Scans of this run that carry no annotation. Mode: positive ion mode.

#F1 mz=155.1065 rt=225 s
dominant (above 33% of base peak) at m/z 108.044, 136.039.
intermediate (8-33%) at m/z 110.059, 129.033, 138.027, 141.025.
minor (below 8%) at m/z 92.049, 98.060, 105.012, 106.010, 108.021, 109.047, 109.104, 109.859, 112.054, 113.964, 116.053, 118.025, 123.024, 130.026, 130.978, 131.019, 135.010, 137.036, 138.053, 142.035, 151.014, 151.043.

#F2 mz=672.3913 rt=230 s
dominant (above 33% of base peak) at m/z 196.142, 197.128, 214.154, 242.148, 243.133, 337.223, 355.230, 431.247, 669.296.
intermediate (8-33%) at m/z 157.129, 183.086, 185.128, 185.165, 187.070, 199.180, 201.124, 215.139, 227.097, 227.176, 229.150, 244.132, 315.136, 316.145, 338.208, 347.159, 484.276, 538.281, 670.287.

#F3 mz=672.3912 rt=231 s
dominant (above 33% of base peak) at m/z 159.072, 199.179, 214.155, 227.174, 240.094, 242.149, 243.133, 260.159, 300.154, 315.130, 428.211, 446.224, 672.393.
intermediate (8-33%) at m/z 171.113, 185.127, 187.071, 187.144, 197.126, 200.181, 215.138, 225.127, 258.103, 284.196, 297.121, 329.148, 413.233, 541.291, 669.292.

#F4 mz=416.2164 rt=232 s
dominant (above 33% of base peak) at m/z 273.122.
intermediate (8-33%) at m/z 255.112, 274.120.
minor (below 8%) at m/z 110.071, 126.092, 136.074, 141.103, 143.116, 157.134, 162.055, 167.082, 168.104, 182.080, 185.130, 203.083, 213.078, 213.104, 222.106, 223.147, 245.033, 256.100, 275.113, 283.161, 291.099, 291.129, 361.081, 398.140, 416.216.

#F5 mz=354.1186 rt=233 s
dominant (above 33% of base peak) at m/z 123.044, 136.039, 141.054, 154.049, 183.065.
intermediate (8-33%) at m/z 95.049, 108.043, 137.058, 155.052, 165.055, 201.074, 214.051, 232.059, 240.066, 258.072, 319.073, 337.083.
minor (below 8%) at m/z 136.076, 139.036, 142.059, 172.041, 172.091, 178.088, 188.068, 190.084, 250.071, 318.098, 320.074.

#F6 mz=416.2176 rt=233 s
dominant (above 33% of base peak) at m/z 255.113, 273.123.
intermediate (8-33%) at m/z 274.126.
minor (below 8%) at m/z 110.072, 116.072, 126.089, 136.038, 139.114, 157.132, 164.074, 166.055, 171.113, 180.103, 206.115, 226.128, 227.122, 229.156, 253.105, 256.092, 256.116, 257.117, 278.124, 294.182, 314.140, 314.172, 370.144, 379.086, 416.212.

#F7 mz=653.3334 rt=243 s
dominant (above 33% of base peak) at m/z 653.334.
minor (below 8%) at m/z 120.081, 121.085, 136.076, 155.068, 157.130, 166.050, 180.099, 186.125, 187.109, 191.118, 201.130, 217.082, 227.091, 232.092, 259.104, 267.118, 273.124, 274.129, 312.221, 357.160, 359.163, 411.087, 428.135, 430.231, 444.210, 650.196, 650.244.

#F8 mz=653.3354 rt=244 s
dominant (above 33% of base peak) at m/z 653.335.
intermediate (8-33%) at m/z 273.125.
minor (below 8%) at m/z 120.080, 123.043, 136.075, 147.082, 152.068, 166.055, 169.142, 180.101, 191.120, 213.163, 227.093, 245.099, 249.122, 251.113, 263.140, 277.115, 284.121, 286.121, 344.132, 346.135, 360.172, 384.134, 428.208, 430.231, 431.143, 651.277.

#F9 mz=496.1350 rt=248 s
dominant (above 33% of base peak) at m/z 162.054, 180.065, 299.066, 311.100, 317.076, 329.114, 330.119.
intermediate (8-33%) at m/z 110.071, 120.080, 136.071, 146.060, 156.070, 163.056, 173.124, 181.067, 281.055, 283.104, 300.069, 301.124, 312.108, 313.108, 318.081, 331.125.
minor (below 8%) at m/z 166.050, 229.153, 258.076, 284.113, 458.088.

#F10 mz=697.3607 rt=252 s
dominant (above 33% of base peak) at m/z 697.361.
intermediate (8-33%) at m/z 317.114, 474.225.
minor (below 8%) at m/z 119.046, 120.080, 148.080, 155.070, 158.093, 165.054, 165.077, 180.106, 181.062, 182.082, 191.084, 227.106, 243.143, 251.103, 289.149, 296.186, 299.106, 318.118, 347.193, 360.190, 397.179, 398.132, 457.227, 475.233, 695.324.

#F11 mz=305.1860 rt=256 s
dominant (above 33% of base peak) at m/z 164.070, 180.102, 216.068.
intermediate (8-33%) at m/z 114.059, 120.080, 124.075, 138.089, 144.084, 152.027, 152.051, 160.048, 160.144, 162.089, 171.041, 172.108, 173.108, 181.103, 181.108, 209.105, 216.103, 225.065, 229.101, 243.112, 244.115, 245.082, 261.094, 270.083, 303.310.

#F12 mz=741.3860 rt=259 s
dominant (above 33% of base peak) at m/z 741.386.
intermediate (8-33%) at m/z 243.088.
minor (below 8%) at m/z 112.077, 136.075, 153.052, 180.100, 228.135, 231.159, 244.089, 276.135, 303.088, 305.189, 317.114, 319.127, 362.105, 380.167, 389.185, 397.178, 400.081, 422.151, 437.102, 460.202, 472.222, 496.210, 546.218, 607.321, 721.396, 723.305.

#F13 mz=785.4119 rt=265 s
dominant (above 33% of base peak) at m/z 785.413.
intermediate (8-33%) at m/z 397.168.
minor (below 8%) at m/z 120.077, 136.075, 137.062, 143.072, 163.039, 180.100, 181.044, 206.073, 209.096, 211.144, 243.088, 261.044, 269.153, 294.090, 299.108, 316.125, 317.111, 340.102, 343.197, 390.154, 398.178, 399.174, 415.124, 617.252, 685.228, 783.213.

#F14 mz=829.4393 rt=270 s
dominant (above 33% of base peak) at m/z 829.439.
minor (below 8%) at m/z 156.069, 173.082, 180.100, 184.141, 187.101, 189.124, 213.117, 215.138, 245.116, 247.076, 258.130, 278.152, 299.117, 326.124, 335.191, 341.104, 358.187, 361.065, 385.173, 385.209, 429.262, 492.168, 510.255, 543.219, 694.383, 827.294, 827.359.

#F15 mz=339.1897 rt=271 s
dominant (above 33% of base peak) at m/z 136.075, 164.070.
intermediate (8-33%) at m/z 165.072, 182.081, 291.113, 337.117.
minor (below 8%) at m/z 108.080, 112.075, 120.079, 122.057, 126.090, 136.039, 137.079, 158.088, 181.031, 200.056, 231.086, 233.109, 243.146, 271.998, 277.101, 278.103, 281.135, 292.123, 293.132, 303.171, 304.156, 337.216.

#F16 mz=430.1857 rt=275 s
dominant (above 33% of base peak) at m/z 230.081, 248.091, 266.102, 414.337.
intermediate (8-33%) at m/z 120.080, 162.128, 188.066, 202.086, 231.086, 249.094, 255.113, 267.108, 273.124, 304.140, 396.325, 415.337.
minor (below 8%) at m/z 133.066, 134.024, 140.107, 164.035, 180.028, 180.103, 198.073, 256.122, 268.102, 274.129, 286.106, 397.327.

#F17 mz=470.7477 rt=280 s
dominant (above 33% of base peak) at m/z 162.127, 461.742, 462.243, 470.747.
intermediate (8-33%) at m/z 140.106, 414.334, 432.346, 433.351, 452.737, 462.745.
minor (below 8%) at m/z 127.039, 145.049, 161.131, 163.128, 166.122, 180.100, 180.137, 347.095, 391.183, 391.684, 396.322, 415.342, 420.154, 434.351, 453.234, 453.741, 463.241, 467.140.

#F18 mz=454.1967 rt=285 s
dominant (above 33% of base peak) at m/z 311.103, 312.108, 329.112, 330.119.
intermediate (8-33%) at m/z 166.082, 180.102, 183.150, 313.113, 331.122, 401.038, 419.048, 436.182, 454.195.
minor (below 8%) at m/z 107.089, 120.082, 135.044, 138.090, 185.165, 197.104, 222.109, 240.086, 255.112, 256.120, 284.111, 303.116, 310.126, 418.103, 437.180.

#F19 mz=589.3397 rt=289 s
dominant (above 33% of base peak) at m/z 133.085, 180.099, 210.108, 263.133, 347.159, 396.162, 468.218.
intermediate (8-33%) at m/z 120.081, 136.075, 146.058, 156.077, 160.043, 177.114, 213.078, 229.114, 233.102, 246.042, 267.117, 297.057, 305.177, 331.175, 343.132, 350.145, 360.153, 420.229, 430.123, 486.233, 571.245.

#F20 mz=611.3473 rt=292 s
dominant (above 33% of base peak) at m/z 345.180, 470.264, 486.258, 611.342.
intermediate (8-33%) at m/z 133.085, 142.086, 166.085, 180.101, 181.105, 305.182, 343.168, 344.171, 346.183, 471.267, 487.261.
minor (below 8%) at m/z 129.101, 136.076, 137.057, 177.111, 181.052, 195.050, 273.127, 287.144, 306.112, 470.345, 484.243, 593.329, 609.320.

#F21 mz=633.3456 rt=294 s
dominant (above 33% of base peak) at m/z 343.163, 344.173.
intermediate (8-33%) at m/z 111.043, 120.080, 133.087, 166.090, 167.075, 177.108, 180.100, 181.106, 188.106, 193.120, 206.083, 285.078, 305.186, 311.100, 329.110, 345.183, 443.150, 467.245, 468.243, 469.257, 470.248, 481.263, 512.237, 630.829, 631.199, 631.332.

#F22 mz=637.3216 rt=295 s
dominant (above 33% of base peak) at m/z 343.164, 344.172, 637.322.
intermediate (8-33%) at m/z 345.175, 469.257, 512.239.
minor (below 8%) at m/z 126.093, 129.100, 136.070, 166.086, 180.101, 181.108, 201.118, 271.145, 285.157, 288.136, 329.143, 332.166, 346.180, 468.248, 470.260, 471.263, 494.233, 510.213, 513.242, 514.243, 633.841, 635.300.

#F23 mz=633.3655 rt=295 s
dominant (above 33% of base peak) at m/z 343.164, 344.172.
intermediate (8-33%) at m/z 133.086, 469.256, 512.237.
minor (below 8%) at m/z 120.081, 130.066, 130.084, 131.071, 137.057, 177.110, 180.102, 199.101, 213.160, 215.134, 221.133, 243.125, 271.081, 271.143, 329.116, 329.147, 345.173, 374.145, 396.224, 467.229, 468.247, 470.264, 481.270.

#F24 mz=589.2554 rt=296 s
dominant (above 33% of base peak) at m/z 180.102, 305.096, 396.163, 468.224, 469.223, 486.233, 571.239.
intermediate (8-33%) at m/z 124.076, 126.092, 148.078, 176.055, 181.102, 202.072, 210.112, 228.083, 329.097, 329.155, 331.110, 334.129, 397.159, 398.168, 409.222, 424.175, 433.217, 463.162, 481.175, 487.229, 589.257.

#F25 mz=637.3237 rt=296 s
dominant (above 33% of base peak) at m/z 343.165, 344.173.
intermediate (8-33%) at m/z 345.176, 469.257, 512.238, 637.323.
minor (below 8%) at m/z 271.144, 329.150, 346.178, 468.249, 470.260, 471.264, 513.241.

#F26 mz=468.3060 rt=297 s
dominant (above 33% of base peak) at m/z 110.070, 156.076, 344.171, 345.177, 468.306.
intermediate (8-33%) at m/z 111.073, 157.077, 165.016, 166.087, 180.101, 247.085, 285.161, 303.172, 315.089, 343.164, 346.182, 432.117, 433.125, 450.129, 451.134, 466.229, 466.290.
minor (below 8%) at m/z 181.106, 182.093, 232.179, 305.187, 329.149, 422.301.

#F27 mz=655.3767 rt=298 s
dominant (above 33% of base peak) at m/z 456.213.
intermediate (8-33%) at m/z 331.128, 438.200, 457.216.
minor (below 8%) at m/z 111.042, 120.082, 126.090, 130.060, 133.086, 137.060, 155.068, 168.099, 177.110, 180.100, 181.103, 200.133, 287.134, 293.186, 305.183, 313.118, 331.189, 362.149, 373.181, 396.081, 439.208, 482.223, 514.221, 596.253.

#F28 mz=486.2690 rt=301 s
dominant (above 33% of base peak) at m/z 361.187.
intermediate (8-33%) at m/z 110.069, 156.077, 178.095, 180.102, 196.107, 343.183, 359.198, 362.189, 484.300, 486.271.
minor (below 8%) at m/z 120.080, 131.087, 134.058, 153.102, 180.064, 181.104, 243.086, 243.119, 244.090, 301.158, 304.120, 327.135, 339.119, 344.175, 345.142, 345.187, 378.151.

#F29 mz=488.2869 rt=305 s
dominant (above 33% of base peak) at m/z 196.108.
intermediate (8-33%) at m/z 178.097, 180.102, 184.106, 197.109, 451.103, 469.117, 474.358, 488.286.
minor (below 8%) at m/z 110.073, 116.071, 128.069, 150.090, 166.086, 168.099, 169.107, 171.122, 179.102, 181.103, 185.111, 293.154, 299.140, 302.155, 345.143, 361.186, 452.106, 470.115, 485.303.

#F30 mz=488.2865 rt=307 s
dominant (above 33% of base peak) at m/z 196.108, 451.103.
intermediate (8-33%) at m/z 178.097, 180.101, 197.110, 452.107, 469.114, 470.114, 474.357, 488.284.
minor (below 8%) at m/z 109.065, 110.071, 120.080, 124.080, 126.094, 128.070, 160.086, 168.102, 179.099, 184.110, 199.126, 217.132, 245.128, 286.150, 345.143, 395.119, 407.110, 423.110.

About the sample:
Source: Homo sapiens
Acquired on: maXis
Study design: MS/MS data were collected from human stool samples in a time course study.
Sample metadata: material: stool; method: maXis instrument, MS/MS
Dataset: Human Stool Study from Human Stool
